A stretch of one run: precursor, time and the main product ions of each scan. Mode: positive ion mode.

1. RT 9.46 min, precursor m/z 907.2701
| m/z | rel. int. |
|---|---|
| 59.0621 | 11 |
| 221.0852 | 32 |
| 281.0516 | 32 |
| 341.0163 | 25 |
| 342.0185 | 20 |
| 355.0726 | 56 |
| 356.0629 | 20 |
| 356.0854 | 14 |
| 429.0895 | 88 |
| 430.0951 | 90 |
| 504.1238 | 10 |
| 713.5818 | 22 |
| 822.7051 | 17 |
| 890.2290 | 25 |
| 893.7016 | 40 |
| 893.7368 | 12 |
| 904.8240 | 16 |
| 907.2630 | 999 |

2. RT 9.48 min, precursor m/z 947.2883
| m/z | rel. int. |
|---|---|
| 59.0632 | 50 |
| 100.1111 | 7 |
| 195.0385 | 6 |
| 253.0863 | 19 |
| 253.1107 | 6 |
| 429.3629 | 10 |
| 598.5031 | 10 |
| 664.5880 | 10 |
| 711.6131 | 11 |
| 802.5612 | 6 |
| 827.4441 | 6 |
| 885.1196 | 9 |
| 885.6299 | 12 |
| 887.5386 | 41 |
| 895.8315 | 6 |
| 929.8143 | 12 |
| 947.2866 | 999 |

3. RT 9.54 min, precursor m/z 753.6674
| m/z | rel. int. |
|---|---|
| 59.0633 | 112 |
| 370.3612 | 5 |
| 429.3678 | 17 |
| 466.4070 | 6 |
| 470.3671 | 9 |
| 471.3578 | 6 |
| 534.5091 | 10 |
| 562.4864 | 10 |
| 668.1263 | 7 |
| 685.5723 | 11 |
| 693.4641 | 15 |
| 736.6042 | 23 |
| 753.6649 | 999 |

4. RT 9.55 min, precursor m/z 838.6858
| m/z | rel. int. |
|---|---|
| 493.4238 | 106 |
| 517.4266 | 28 |
| 539.4075 | 17 |
| 551.4996 | 49 |
| 565.4855 | 109 |
| 573.4894 | 12 |
| 593.4556 | 15 |
| 599.5031 | 69 |
| 601.5195 | 30 |
| 621.4830 | 16 |
| 623.4936 | 16 |
| 761.5101 | 66 |
| 773.5345 | 42 |
| 773.5717 | 13 |
| 779.6156 | 16 |
| 791.5521 | 20 |
| 821.6669 | 60 |
| 838.6878 | 999 |

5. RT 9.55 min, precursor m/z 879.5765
| m/z | rel. int. |
|---|---|
| 685.5501 | 999 |
| 879.5850 | 186 |

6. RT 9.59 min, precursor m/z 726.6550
| m/z | rel. int. |
|---|---|
| 59.0626 | 15 |
| 88.0763 | 34 |
| 439.3884 | 17 |
| 453.3484 | 17 |
| 453.3676 | 23 |
| 453.3932 | 28 |
| 467.4098 | 189 |
| 481.4336 | 233 |
| 495.4367 | 182 |
| 509.4615 | 203 |
| 523.4591 | 18 |
| 523.4821 | 14 |
| 551.4865 | 19 |
| 667.4643 | 15 |
| 667.4989 | 26 |
| 685.4291 | 47 |
| 685.4521 | 31 |
| 726.6547 | 999 |

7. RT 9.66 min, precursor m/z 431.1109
| m/z | rel. int. |
|---|---|
| 116.9681 | 181 |
| 134.9798 | 41 |
| 195.0356 | 693 |
| 237.0832 | 999 |
| 431.1110 | 76 |

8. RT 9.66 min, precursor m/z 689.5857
| m/z | rel. int. |
|---|---|
| 161.1334 | 29 |
| 205.1561 | 39 |
| 259.2487 | 45 |
| 303.2294 | 29 |
| 321.2427 | 167 |
| 369.3523 | 678 |
| 689.5760 | 999 |

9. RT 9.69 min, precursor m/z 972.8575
| m/z | rel. int. |
|---|---|
| 100.1136 | 45 |
| 599.4818 | 21 |
| 603.0438 | 17 |
| 603.5215 | 9 |
| 623.3000 | 15 |
| 657.5712 | 23 |
| 847.5631 | 19 |
| 847.5828 | 12 |
| 877.5792 | 16 |
| 877.6146 | 16 |
| 889.6328 | 7 |
| 907.6177 | 15 |
| 907.6453 | 19 |
| 937.6848 | 39 |
| 937.8187 | 14 |
| 954.6544 | 7 |
| 954.7896 | 11 |
| 972.8461 | 999 |

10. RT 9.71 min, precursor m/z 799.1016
| m/z | rel. int. |
|---|---|
| 217.0176 | 620 |
| 411.0453 | 999 |
| 587.0560 | 42 |
| 605.0715 | 322 |
| 799.1024 | 165 |

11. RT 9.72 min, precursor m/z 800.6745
| m/z | rel. int. |
|---|---|
| 161.1333 | 24 |
| 184.0758 | 21 |
| 217.0167 | 57 |
| 218.0206 | 24 |
| 369.3428 | 15 |
| 411.0352 | 15 |
| 411.0528 | 32 |
| 412.0443 | 33 |
| 501.3875 | 57 |
| 501.4043 | 29 |
| 527.4092 | 133 |
| 577.5174 | 355 |
| 606.0724 | 23 |
| 800.6694 | 999 |

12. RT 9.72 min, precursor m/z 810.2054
| m/z | rel. int. |
|---|---|
| 184.0733 | 64 |
| 616.1727 | 999 |
| 810.2022 | 967 |

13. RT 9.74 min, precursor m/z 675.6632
| m/z | rel. int. |
|---|---|
| 360.3535 | 155 |
| 616.1742 | 237 |
| 640.6281 | 999 |
| 675.6685 | 75 |

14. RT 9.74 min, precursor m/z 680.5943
| m/z | rel. int. |
|---|---|
| 295.2257 | 49 |
| 369.3515 | 488 |
| 439.2112 | 43 |
| 495.2651 | 203 |
| 551.3265 | 220 |
| 607.3888 | 306 |
| 663.4484 | 999 |
| 663.5745 | 97 |

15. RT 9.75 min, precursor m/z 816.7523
| m/z | rel. int. |
|---|---|
| 261.2213 | 43 |
| 263.2369 | 43 |
| 517.4238 | 251 |
| 519.4388 | 999 |
| 521.4544 | 404 |
| 543.4403 | 91 |
| 545.4548 | 357 |
| 547.4708 | 116 |
| 571.4700 | 213 |
| 573.4859 | 252 |
| 599.5016 | 722 |
| 601.5168 | 174 |
| 781.6666 | 73 |
| 799.6785 | 426 |

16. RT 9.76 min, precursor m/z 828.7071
| m/z | rel. int. |
|---|---|
| 264.2675 | 47 |
| 507.4420 | 24 |
| 530.5268 | 67 |
| 531.4308 | 42 |
| 533.4509 | 36 |
| 547.4666 | 18 |
| 557.4606 | 28 |
| 571.4660 | 46 |
| 573.4847 | 223 |
| 599.5106 | 22 |
| 601.5187 | 24 |
| 605.5443 | 19 |
| 810.7643 | 383 |
| 811.6790 | 46 |
| 811.7130 | 26 |
| 828.7027 | 999 |

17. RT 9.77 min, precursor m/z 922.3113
| m/z | rel. int. |
|---|---|
| 207.0295 | 102 |
| 221.0888 | 178 |
| 295.1037 | 171 |
| 296.1155 | 98 |
| 602.5178 | 165 |
| 603.5356 | 98 |
| 604.5220 | 182 |
| 605.5312 | 217 |
| 606.5760 | 164 |
| 625.4952 | 85 |
| 641.4705 | 108 |
| 886.7761 | 118 |
| 887.8134 | 93 |
| 904.7999 | 120 |
| 905.2966 | 128 |
| 919.7242 | 181 |
| 919.7641 | 138 |
| 922.3084 | 999 |

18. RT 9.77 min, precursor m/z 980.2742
| m/z | rel. int. |
|---|---|
| 221.0813 | 61 |
| 281.0541 | 128 |
| 341.0185 | 49 |
| 355.0708 | 162 |
| 369.1069 | 37 |
| 415.0434 | 72 |
| 429.0839 | 135 |
| 503.1075 | 55 |
| 503.1275 | 28 |
| 786.6008 | 157 |
| 848.7009 | 73 |
| 898.6683 | 58 |
| 898.7172 | 50 |
| 898.7584 | 25 |
| 920.5775 | 25 |
| 963.2195 | 34 |
| 963.7322 | 58 |
| 980.2770 | 999 |

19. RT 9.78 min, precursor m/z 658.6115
| m/z | rel. int. |
|---|---|
| 367.3332 | 999 |
| 369.3494 | 60 |
| 385.3477 | 136 |
| 623.5836 | 45 |
| 641.5829 | 45 |
| 658.6204 | 276 |

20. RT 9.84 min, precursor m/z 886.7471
| m/z | rel. int. |
|---|---|
| 575.5008 | 999 |
| 577.5157 | 344 |
| 613.4767 | 61 |
| 869.7169 | 268 |
| 886.7430 | 764 |

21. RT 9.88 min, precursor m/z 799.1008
| m/z | rel. int. |
|---|---|
| 217.0183 | 612 |
| 411.0464 | 999 |
| 587.0571 | 42 |
| 605.0677 | 353 |
| 799.0972 | 199 |

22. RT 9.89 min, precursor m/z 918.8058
| m/z | rel. int. |
|---|---|
| 311.2380 | 79 |
| 337.2737 | 110 |
| 571.4692 | 69 |
| 573.4849 | 999 |
| 597.4860 | 503 |
| 599.5014 | 362 |
| 603.5342 | 54 |
| 605.5463 | 64 |
| 617.5108 | 93 |
| 619.5251 | 175 |
| 621.4862 | 473 |
| 623.5004 | 261 |
| 625.5181 | 40 |
| 647.5019 | 318 |
| 883.7192 | 44 |
| 901.7249 | 498 |
| 915.7990 | 49 |

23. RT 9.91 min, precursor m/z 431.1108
| m/z | rel. int. |
|---|---|
| 116.9689 | 168 |
| 195.0361 | 753 |
| 237.0841 | 999 |
| 431.1100 | 68 |

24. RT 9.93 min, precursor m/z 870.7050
| m/z | rel. int. |
|---|---|
| 548.4730 | 133 |
| 549.4777 | 135 |
| 570.4557 | 93 |
| 571.4658 | 260 |
| 572.4740 | 390 |
| 573.4808 | 685 |
| 574.4889 | 524 |
| 575.4960 | 663 |
| 576.5034 | 315 |
| 577.5080 | 347 |
| 596.4734 | 193 |
| 597.4777 | 331 |
| 598.4895 | 328 |
| 599.4926 | 457 |
| 600.5026 | 106 |
| 601.5090 | 244 |
| 835.7016 | 98 |
| 853.7179 | 999 |

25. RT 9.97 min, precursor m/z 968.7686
| m/z | rel. int. |
|---|---|
| 203.1770 | 8 |
| 269.2307 | 10 |
| 311.2382 | 11 |
| 337.2716 | 17 |
| 621.4870 | 29 |
| 623.4988 | 197 |
| 647.4967 | 127 |
| 649.5216 | 37 |
| 671.5004 | 24 |
| 697.5106 | 10 |
| 951.7383 | 43 |
| 968.7672 | 999 |

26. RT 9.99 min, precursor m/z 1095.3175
| m/z | rel. int. |
|---|---|
| 59.0648 | 25 |
| 186.9976 | 14 |
| 195.0373 | 246 |
| 196.0419 | 14 |
| 666.6155 | 12 |
| 718.3826 | 13 |
| 849.6900 | 47 |
| 850.6917 | 24 |
| 899.7081 | 14 |
| 900.6862 | 38 |
| 900.7086 | 80 |
| 900.7437 | 28 |
| 901.7008 | 178 |
| 901.7493 | 62 |
| 901.8345 | 14 |
| 1059.8754 | 19 |
| 1091.8063 | 12 |
| 1095.3179 | 999 |

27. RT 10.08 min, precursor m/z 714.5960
| m/z | rel. int. |
|---|---|
| 367.3351 | 148 |
| 369.3536 | 999 |
| 385.3458 | 125 |
| 714.5985 | 596 |

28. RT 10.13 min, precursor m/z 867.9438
| m/z | rel. int. |
|---|---|
| 551.4880 | 264 |
| 554.5014 | 419 |
| 561.4985 | 272 |
| 563.7897 | 999 |
| 564.8027 | 684 |
| 565.5222 | 278 |
| 565.8055 | 426 |
| 575.4969 | 259 |
| 578.5054 | 379 |
| 579.5287 | 642 |
| 580.5189 | 417 |
| 607.5668 | 269 |
| 611.8731 | 609 |
| 612.8826 | 744 |
| 674.1870 | 333 |
| 807.6574 | 249 |
| 850.7305 | 295 |
| 850.7793 | 302 |

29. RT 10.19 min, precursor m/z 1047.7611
| m/z | rel. int. |
|---|---|
| 195.0364 | 421 |
| 852.7205 | 242 |
| 853.7148 | 999 |

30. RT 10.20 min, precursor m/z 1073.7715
| m/z | rel. int. |
|---|---|
| 116.9674 | 57 |
| 195.0367 | 987 |
| 879.7353 | 105 |
| 1073.7653 | 999 |

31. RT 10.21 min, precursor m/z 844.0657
| m/z | rel. int. |
|---|---|
| 544.5372 | 99 |
| 546.5485 | 236 |
| 546.5722 | 112 |
| 547.4660 | 161 |
| 547.4851 | 367 |
| 571.4794 | 152 |
| 573.4890 | 229 |
| 577.5000 | 115 |
| 577.5225 | 115 |
| 599.4951 | 156 |
| 786.5897 | 238 |
| 825.6535 | 209 |
| 825.6879 | 999 |
| 825.7419 | 168 |
| 826.7148 | 122 |
| 826.7739 | 244 |
| 826.8169 | 137 |
| 827.7288 | 153 |

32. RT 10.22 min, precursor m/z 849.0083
| m/z | rel. int. |
|---|---|
| 263.2368 | 43 |
| 547.4707 | 247 |
| 548.4734 | 693 |
| 549.4791 | 917 |
| 550.4880 | 984 |
| 551.4908 | 999 |
| 573.4861 | 190 |
| 574.4900 | 642 |
| 575.4943 | 865 |
| 576.5046 | 721 |
| 577.5076 | 814 |
| 601.5180 | 155 |
| 602.5212 | 587 |
| 603.5236 | 771 |
| 605.5375 | 51 |
| 813.7172 | 77 |
| 831.7322 | 372 |
| 846.0323 | 65 |

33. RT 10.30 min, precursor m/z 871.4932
| m/z | rel. int. |
|---|---|
| 195.0392 | 133 |
| 233.1903 | 142 |
| 234.1907 | 145 |
| 572.4688 | 237 |
| 573.4874 | 561 |
| 574.4906 | 999 |
| 575.5027 | 846 |
| 576.5079 | 675 |
| 577.5302 | 115 |
| 597.5004 | 196 |
| 598.4913 | 589 |
| 599.5017 | 615 |
| 600.5069 | 606 |
| 601.5057 | 138 |
| 604.5298 | 303 |
| 853.7169 | 150 |
| 854.7324 | 923 |
| 868.9561 | 224 |

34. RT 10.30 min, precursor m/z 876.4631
| m/z | rel. int. |
|---|---|
| 574.4928 | 99 |
| 575.4933 | 276 |
| 576.5013 | 538 |
| 577.5089 | 903 |
| 578.5120 | 999 |
| 579.5156 | 641 |
| 580.5291 | 194 |
| 581.5295 | 86 |
| 599.5012 | 42 |
| 600.5085 | 221 |
| 601.5082 | 482 |
| 602.5119 | 707 |
| 603.5189 | 498 |
| 604.5234 | 142 |
| 605.5211 | 49 |
| 841.7489 | 64 |
| 858.7558 | 150 |
| 859.7523 | 634 |

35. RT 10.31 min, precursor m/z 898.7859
| m/z | rel. int. |
|---|---|
| 245.2267 | 49 |
| 261.2219 | 87 |
| 263.2372 | 126 |
| 265.2528 | 70 |
| 337.2741 | 88 |
| 339.2893 | 115 |
| 575.5022 | 171 |
| 599.4985 | 858 |
| 601.1056 | 52 |
| 601.5134 | 999 |
| 603.1240 | 84 |
| 603.5287 | 392 |
| 625.5171 | 156 |
| 627.5330 | 76 |
| 863.7463 | 212 |
| 881.7522 | 976 |
| 895.9031 | 92 |
| 898.7775 | 638 |

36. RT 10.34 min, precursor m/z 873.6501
| m/z | rel. int. |
|---|---|
| 243.2121 | 69 |
| 261.2217 | 131 |
| 313.2749 | 99 |
| 339.2905 | 88 |
| 573.4865 | 486 |
| 574.4893 | 728 |
| 575.5009 | 772 |
| 576.5035 | 973 |
| 577.5170 | 612 |
| 578.5200 | 837 |
| 599.5013 | 697 |
| 600.5043 | 999 |
| 601.5184 | 227 |
| 602.5198 | 437 |
| 604.5372 | 107 |
| 838.7358 | 192 |
| 856.7432 | 825 |
| 870.9719 | 91 |

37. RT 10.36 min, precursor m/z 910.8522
| m/z | rel. int. |
|---|---|
| 262.2543 | 111 |
| 264.2695 | 66 |
| 287.2360 | 91 |
| 563.5003 | 296 |
| 577.5150 | 210 |
| 589.5176 | 999 |
| 591.5298 | 123 |
| 611.4990 | 291 |
| 612.6061 | 179 |
| 613.5131 | 263 |
| 623.4975 | 299 |
| 625.5170 | 126 |
| 630.6148 | 194 |
| 637.5168 | 136 |
| 651.5355 | 79 |
| 828.7108 | 158 |
| 892.8467 | 935 |
| 893.7552 | 445 |

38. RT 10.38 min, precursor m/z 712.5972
| m/z | rel. int. |
|---|---|
| 367.3393 | 120 |
| 369.3516 | 999 |
| 712.6037 | 300 |

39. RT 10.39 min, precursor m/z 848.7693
| m/z | rel. int. |
|---|---|
| 237.2219 | 46 |
| 239.2379 | 41 |
| 265.2534 | 84 |
| 549.4833 | 999 |
| 550.4719 | 42 |
| 550.8232 | 46 |
| 551.0219 | 100 |
| 551.3774 | 45 |
| 551.5029 | 222 |
| 575.4991 | 984 |
| 577.0743 | 41 |
| 577.5143 | 844 |
| 603.5304 | 687 |
| 831.7404 | 213 |
| 846.0497 | 68 |
| 848.7623 | 440 |

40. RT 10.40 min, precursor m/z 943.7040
| m/z | rel. int. |
|---|---|
| 926.7898 | 999 |
| 926.8638 | 50 |
| 943.7089 | 964 |

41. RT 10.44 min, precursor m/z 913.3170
| m/z | rel. int. |
|---|---|
| 607.8504 | 25 |
| 608.8590 | 312 |
| 609.8668 | 365 |
| 610.8731 | 286 |
| 611.8798 | 192 |
| 612.8849 | 132 |
| 613.8899 | 46 |
| 615.5347 | 16 |
| 894.8624 | 20 |
| 913.3185 | 999 |

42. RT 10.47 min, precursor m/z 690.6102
| m/z | rel. int. |
|---|---|
| 369.3524 | 450 |
| 370.3546 | 999 |
| 371.3589 | 708 |
| 690.6057 | 359 |

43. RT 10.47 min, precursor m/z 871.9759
| m/z | rel. int. |
|---|---|
| 571.4753 | 337 |
| 572.5761 | 999 |
| 573.4993 | 300 |
| 574.4833 | 492 |
| 574.5919 | 307 |
| 575.5016 | 784 |
| 576.5076 | 462 |
| 598.4902 | 376 |
| 598.5734 | 157 |
| 598.5963 | 298 |
| 599.5070 | 565 |
| 600.5054 | 659 |
| 600.6205 | 440 |
| 601.5107 | 182 |
| 836.7114 | 148 |
| 854.7929 | 225 |
| 854.8652 | 300 |
| 855.7539 | 169 |

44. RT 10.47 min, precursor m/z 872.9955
| m/z | rel. int. |
|---|---|
| 573.4876 | 311 |
| 575.5027 | 999 |
| 577.5137 | 117 |
| 599.5032 | 607 |
| 601.5165 | 286 |
| 855.7419 | 308 |

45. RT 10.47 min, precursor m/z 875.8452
| m/z | rel. int. |
|---|---|
| 263.2374 | 110 |
| 264.2411 | 53 |
| 265.2531 | 62 |
| 313.2742 | 59 |
| 339.2894 | 51 |
| 575.4987 | 790 |
| 576.5020 | 971 |
| 577.5137 | 713 |
| 578.5168 | 869 |
| 601.5141 | 780 |
| 602.5177 | 999 |
| 603.5363 | 221 |
| 604.5331 | 386 |
| 840.7490 | 102 |
| 858.7574 | 531 |
| 872.9794 | 88 |

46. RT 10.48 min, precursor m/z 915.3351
| m/z | rel. int. |
|---|---|
| 609.8641 | 97 |
| 610.8706 | 751 |
| 611.8778 | 794 |
| 612.8831 | 530 |
| 613.8885 | 225 |
| 915.3257 | 999 |

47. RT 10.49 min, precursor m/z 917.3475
| m/z | rel. int. |
|---|---|
| 611.8777 | 204 |
| 612.8823 | 999 |
| 613.8891 | 772 |
| 614.8945 | 129 |
| 917.3393 | 772 |

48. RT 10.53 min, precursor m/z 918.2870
| m/z | rel. int. |
|---|---|
| 612.8855 | 244 |
| 613.8900 | 999 |
| 614.8984 | 249 |

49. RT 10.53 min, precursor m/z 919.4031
| m/z | rel. int. |
|---|---|
| 612.8846 | 68 |
| 613.8915 | 656 |
| 614.8945 | 999 |
| 615.8992 | 96 |

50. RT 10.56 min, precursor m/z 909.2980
| m/z | rel. int. |
|---|---|
| 602.5259 | 92 |
| 603.5308 | 223 |
| 604.5347 | 198 |
| 604.5563 | 86 |
| 604.8442 | 99 |
| 605.5365 | 224 |
| 605.8452 | 223 |
| 606.5449 | 189 |
| 606.8613 | 97 |
| 607.8530 | 141 |
| 608.8387 | 95 |
| 608.8621 | 94 |
| 627.5511 | 96 |
| 891.7633 | 146 |
| 892.7801 | 131 |
| 903.7302 | 97 |
| 906.9139 | 93 |
| 909.2868 | 999 |

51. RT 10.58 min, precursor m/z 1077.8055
| m/z | rel. int. |
|---|---|
| 116.9682 | 50 |
| 195.0362 | 902 |
| 882.7543 | 42 |
| 883.7321 | 44 |
| 883.7664 | 114 |
| 1077.7938 | 999 |

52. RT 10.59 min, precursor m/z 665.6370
| m/z | rel. int. |
|---|---|
| 369.3526 | 726 |
| 370.3564 | 999 |

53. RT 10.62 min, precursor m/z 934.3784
| m/z | rel. int. |
|---|---|
| 100.1138 | 69 |
| 101.1165 | 25 |
| 577.5101 | 153 |
| 603.5340 | 140 |
| 612.8776 | 24 |
| 613.8895 | 226 |
| 614.8965 | 40 |
| 628.9236 | 35 |
| 629.9172 | 505 |
| 630.9074 | 27 |
| 859.7650 | 38 |
| 876.8185 | 22 |
| 931.8123 | 32 |
| 934.3809 | 999 |

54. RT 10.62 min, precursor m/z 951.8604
| m/z | rel. int. |
|---|---|
| 311.2391 | 62 |
| 339.2921 | 41 |
| 603.5421 | 73 |
| 604.5402 | 131 |
| 605.5519 | 576 |
| 606.5532 | 999 |
| 649.5076 | 110 |
| 650.5222 | 313 |
| 651.5245 | 129 |
| 652.5381 | 329 |
| 934.7845 | 273 |

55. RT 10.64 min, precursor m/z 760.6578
| m/z | rel. int. |
|---|---|
| 88.0769 | 239 |
| 184.0733 | 999 |
| 185.0737 | 43 |
| 186.0855 | 54 |
| 760.6646 | 735 |

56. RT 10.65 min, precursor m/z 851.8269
| m/z | rel. int. |
|---|---|
| 550.4901 | 62 |
| 551.5022 | 528 |
| 552.5052 | 756 |
| 577.5177 | 689 |
| 578.5203 | 999 |
| 606.5528 | 40 |
| 834.7606 | 44 |

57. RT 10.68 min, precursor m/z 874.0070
| m/z | rel. int. |
|---|---|
| 252.2722 | 110 |
| 573.4773 | 141 |
| 574.4756 | 223 |
| 574.4995 | 90 |
| 574.5862 | 794 |
| 575.5015 | 710 |
| 576.5051 | 999 |
| 576.6039 | 113 |
| 577.5202 | 294 |
| 578.5257 | 177 |
| 599.5027 | 236 |
| 600.5076 | 644 |
| 600.5975 | 75 |
| 601.5202 | 334 |
| 602.4987 | 88 |
| 602.5223 | 218 |
| 856.7426 | 427 |
| 856.8492 | 277 |

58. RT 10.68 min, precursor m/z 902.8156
| m/z | rel. int. |
|---|---|
| 265.2526 | 97 |
| 339.2899 | 86 |
| 575.5020 | 97 |
| 577.5176 | 124 |
| 601.5143 | 509 |
| 603.5291 | 999 |
| 604.5674 | 85 |
| 604.9301 | 72 |
| 605.1397 | 108 |
| 605.3311 | 106 |
| 605.5429 | 358 |
| 629.5475 | 211 |
| 867.7776 | 52 |
| 885.7852 | 366 |
| 899.9247 | 69 |
| 902.8089 | 505 |

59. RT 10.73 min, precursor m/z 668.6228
| m/z | rel. int. |
|---|---|
| 369.3524 | 454 |
| 370.3558 | 999 |
| 371.3594 | 757 |
| 668.6240 | 280 |

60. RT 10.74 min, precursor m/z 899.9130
| m/z | rel. int. |
|---|---|
| 576.5009 | 83 |
| 577.5201 | 171 |
| 578.5096 | 56 |
| 578.5265 | 161 |
| 599.5011 | 407 |
| 600.5011 | 903 |
| 600.6093 | 867 |
| 601.5245 | 575 |
| 602.5219 | 999 |
| 602.6152 | 207 |
| 602.6411 | 164 |
| 603.5390 | 91 |
| 604.5383 | 205 |
| 626.5153 | 141 |
| 864.7788 | 75 |
| 882.7626 | 709 |
| 882.8608 | 204 |
| 896.8902 | 134 |

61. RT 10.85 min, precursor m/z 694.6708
| m/z | rel. int. |
|---|---|
| 369.3530 | 437 |
| 370.3571 | 999 |
| 371.3588 | 666 |
| 579.5365 | 325 |

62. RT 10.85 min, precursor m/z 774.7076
| m/z | rel. int. |
|---|---|
| 83.0887 | 14 |
| 100.1132 | 275 |
| 184.0765 | 32 |
| 345.2118 | 67 |
| 345.2317 | 16 |
| 346.2187 | 42 |
| 369.3513 | 39 |
| 370.3521 | 44 |
| 405.2436 | 16 |
| 616.1903 | 15 |
| 757.7662 | 20 |
| 774.7117 | 999 |

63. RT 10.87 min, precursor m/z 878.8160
| m/z | rel. int. |
|---|---|
| 265.2530 | 52 |
| 551.5017 | 80 |
| 577.5148 | 999 |
| 578.5242 | 51 |
| 579.5295 | 905 |
| 605.5455 | 994 |
| 861.7882 | 84 |
| 875.9985 | 62 |
| 878.8093 | 659 |

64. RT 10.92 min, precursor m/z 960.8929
| m/z | rel. int. |
|---|---|
| 100.1128 | 106 |
| 415.3591 | 58 |
| 645.5215 | 115 |
| 673.5177 | 174 |
| 737.6417 | 999 |
| 925.7932 | 71 |
| 943.7995 | 635 |

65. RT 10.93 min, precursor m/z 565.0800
| m/z | rel. int. |
|---|---|
| 195.0356 | 260 |
| 310.9980 | 51 |
| 329.0081 | 135 |
| 371.0546 | 999 |
| 565.0852 | 70 |

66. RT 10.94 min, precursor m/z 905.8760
| m/z | rel. int. |
|---|---|
| 576.5054 | 50 |
| 578.5213 | 57 |
| 603.5334 | 455 |
| 604.5364 | 803 |
| 605.5490 | 627 |
| 606.5510 | 999 |
| 607.5651 | 80 |
| 608.5675 | 146 |
| 631.5651 | 48 |
| 632.5674 | 108 |
| 888.8048 | 72 |

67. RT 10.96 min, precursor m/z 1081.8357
| m/z | rel. int. |
|---|---|
| 116.9708 | 35 |
| 195.0360 | 685 |
| 369.3523 | 95 |
| 370.3575 | 77 |
| 1021.9380 | 43 |
| 1081.8236 | 999 |

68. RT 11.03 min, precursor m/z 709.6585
| m/z | rel. int. |
|---|---|
| 59.0630 | 337 |
| 133.0877 | 24 |
| 195.0354 | 27 |
| 273.2521 | 19 |
| 369.3533 | 63 |
| 427.3670 | 24 |
| 576.5430 | 14 |
| 594.5229 | 67 |
| 649.9393 | 15 |
| 650.1231 | 14 |
| 650.1840 | 15 |
| 650.5717 | 15 |
| 660.4734 | 15 |
| 692.4297 | 46 |
| 692.5023 | 15 |
| 700.9606 | 20 |
| 701.4071 | 15 |
| 709.6596 | 999 |

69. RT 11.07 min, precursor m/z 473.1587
| m/z | rel. int. |
|---|---|
| 116.9681 | 160 |
| 195.0361 | 794 |
| 237.0833 | 999 |
| 279.0949 | 141 |
| 473.1564 | 183 |

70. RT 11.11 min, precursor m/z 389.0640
| m/z | rel. int. |
|---|---|
| 116.9686 | 299 |
| 134.9780 | 41 |
| 195.0362 | 999 |
| 371.0541 | 200 |
| 389.0643 | 63 |

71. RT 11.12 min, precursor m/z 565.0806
| m/z | rel. int. |
|---|---|
| 195.0359 | 274 |
| 310.9961 | 55 |
| 329.0064 | 136 |
| 371.0533 | 999 |
| 565.0817 | 94 |

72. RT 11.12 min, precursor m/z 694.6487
| m/z | rel. int. |
|---|---|
| 369.3496 | 496 |
| 579.5337 | 999 |
| 694.6451 | 178 |

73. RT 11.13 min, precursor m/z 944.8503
| m/z | rel. int. |
|---|---|
| 59.0641 | 14 |
| 575.4992 | 48 |
| 577.5282 | 13 |
| 603.5366 | 169 |
| 605.5459 | 37 |
| 631.5698 | 36 |
| 633.5784 | 110 |
| 635.5982 | 39 |
| 645.5793 | 168 |
| 647.6118 | 12 |
| 659.5976 | 38 |
| 671.5993 | 17 |
| 673.6086 | 19 |
| 687.6211 | 22 |
| 926.9182 | 19 |
| 927.8445 | 14 |
| 941.8166 | 13 |
| 944.8513 | 999 |

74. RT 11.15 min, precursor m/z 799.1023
| m/z | rel. int. |
|---|---|
| 217.0178 | 575 |
| 411.0459 | 999 |
| 587.0610 | 44 |
| 605.0696 | 333 |
| 799.1022 | 181 |

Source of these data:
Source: Homo sapiens
Treatment: electroconvulsive therapy
Method: QTOF positive mode
Time: baseline before first ECT
Material: blood plasma
Clinical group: treatment-resistant depression
Dataset: Metabolomics Workbench ST000775 - GNPS - Michigan Biomarkers for Refractory Depression (Bluebird) metabolomics pilot study
